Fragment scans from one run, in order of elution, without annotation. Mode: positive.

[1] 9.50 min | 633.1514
n | m/z (Th) | norm. int.
:--- | :--- | :---
1 | 225.0418 | 0.08
2 | 286.0087 | 0.05
3 | 299.0579 | 0.11
4 | 355.0690 | 0.08
5 | 356.0751 | 0.05
6 | 357.0676 | 0.16
7 | 361.0281 | 0.10
8 | 633.1530 | 1.00

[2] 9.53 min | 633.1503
n | m/z (Th) | norm. int.
:--- | :--- | :---
1 | 167.0572 | 0.03
2 | 223.0627 | 0.09
3 | 224.0651 | 0.04
4 | 225.0438 | 0.09
5 | 226.0449 | 0.03
6 | 227.0406 | 0.03
7 | 266.9963 | 0.02
8 | 283.0513 | 0.02
9 | 285.0088 | 0.06
10 | 286.0066 | 0.04
11 | 287.0070 | 0.07
12 | 299.0647 | 0.05
13 | 300.0634 | 0.06
14 | 301.0632 | 0.09
15 | 302.0706 | 0.02
16 | 355.0691 | 0.10
17 | 356.0714 | 0.08
18 | 357.0686 | 0.14
19 | 358.0729 | 0.05
20 | 359.0234 | 0.02
21 | 359.0678 | 0.03
22 | 360.0302 | 0.04
23 | 361.0282 | 0.03
24 | 373.0975 | 0.04
25 | 374.1027 | 0.02
26 | 375.0871 | 0.02
27 | 447.1223 | 0.02
28 | 633.1509 | 1.00

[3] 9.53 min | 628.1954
n | m/z (Th) | norm. int.
:--- | :--- | :---
1 | 91.0578 | 0.10
2 | 167.0558 | 0.13
3 | 207.0330 | 0.07
4 | 223.0640 | 0.55
5 | 224.0645 | 0.18
6 | 225.0441 | 0.23
7 | 226.0427 | 0.10
8 | 267.0009 | 0.11
9 | 281.0520 | 0.16
10 | 285.0089 | 0.42
11 | 286.0107 | 0.20
12 | 287.0055 | 0.05
13 | 299.0630 | 0.80
14 | 300.0603 | 0.15
15 | 301.0589 | 0.10
16 | 341.0174 | 0.08
17 | 342.0171 | 0.05
18 | 355.0692 | 1.00
19 | 356.0703 | 0.38
20 | 357.0686 | 0.22
21 | 359.0278 | 0.24
22 | 361.0237 | 0.06
23 | 371.0980 | 0.25
24 | 372.1014 | 0.07
25 | 373.0956 | 0.06
26 | 429.0936 | 0.11
27 | 447.1224 | 0.05
28 | 625.0292 | 0.05

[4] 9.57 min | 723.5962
n | m/z (Th) | norm. int.
:--- | :--- | :---
1 | 723.6008 | 1.00

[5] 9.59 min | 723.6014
n | m/z (Th) | norm. int.
:--- | :--- | :---
1 | 723.6015 | 1.00

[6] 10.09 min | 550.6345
n | m/z (Th) | norm. int.
:--- | :--- | :---
1 | 281.2956 | 0.05
2 | 282.2802 | 0.10
3 | 296.2587 | 0.06
4 | 313.2854 | 0.07
5 | 550.6293 | 1.00

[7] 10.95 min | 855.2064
n | m/z (Th) | norm. int.
:--- | :--- | :---
1 | 149.0440 | 0.04
2 | 223.0616 | 0.13
3 | 224.0641 | 0.05
4 | 225.0474 | 0.04
5 | 239.0944 | 0.03
6 | 281.0523 | 0.06
7 | 285.0101 | 0.08
8 | 287.0071 | 0.03
9 | 299.0630 | 0.19
10 | 300.0650 | 0.08
11 | 301.0604 | 0.08
12 | 355.0698 | 0.25
13 | 356.0689 | 0.22
14 | 357.0665 | 0.20
15 | 358.0686 | 0.11
16 | 359.0342 | 0.07
17 | 360.0297 | 0.11
18 | 361.0272 | 0.09
19 | 371.0965 | 0.06
20 | 372.1012 | 0.06
21 | 373.0978 | 0.11
22 | 374.0949 | 0.04
23 | 429.0893 | 0.05
24 | 430.0860 | 0.05
25 | 431.0870 | 0.09
26 | 447.1159 | 0.04
27 | 855.2043 | 1.00

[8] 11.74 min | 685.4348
n | m/z (Th) | norm. int.
:--- | :--- | :---
1 | 685.4365 | 1.00

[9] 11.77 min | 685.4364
n | m/z (Th) | norm. int.
:--- | :--- | :---
1 | 685.4359 | 1.00

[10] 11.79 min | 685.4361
n | m/z (Th) | norm. int.
:--- | :--- | :---
1 | 685.4363 | 1.00

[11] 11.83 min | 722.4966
n | m/z (Th) | norm. int.
:--- | :--- | :---
1 | 495.2673 | 0.05
2 | 496.2708 | 0.02
3 | 551.3303 | 0.09
4 | 552.3358 | 0.04
5 | 607.3896 | 0.11
6 | 608.3899 | 0.03
7 | 663.4493 | 0.05
8 | 685.4354 | 1.00
9 | 686.4369 | 0.23

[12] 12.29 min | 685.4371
n | m/z (Th) | norm. int.
:--- | :--- | :---
1 | 685.4380 | 1.00

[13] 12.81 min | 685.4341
n | m/z (Th) | norm. int.
:--- | :--- | :---
1 | 237.9802 | 0.04
2 | 295.8925 | 0.03
3 | 683.4420 | 0.05
4 | 685.4363 | 1.00

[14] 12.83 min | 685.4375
n | m/z (Th) | norm. int.
:--- | :--- | :---
1 | 237.9813 | 0.04
2 | 685.4353 | 1.00

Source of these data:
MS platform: maXis
Method: C18 UHPLC, positive mode, maXis Impact
Run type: blank
Data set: GFOP - Food - Beverage - plate28 beverage
Repository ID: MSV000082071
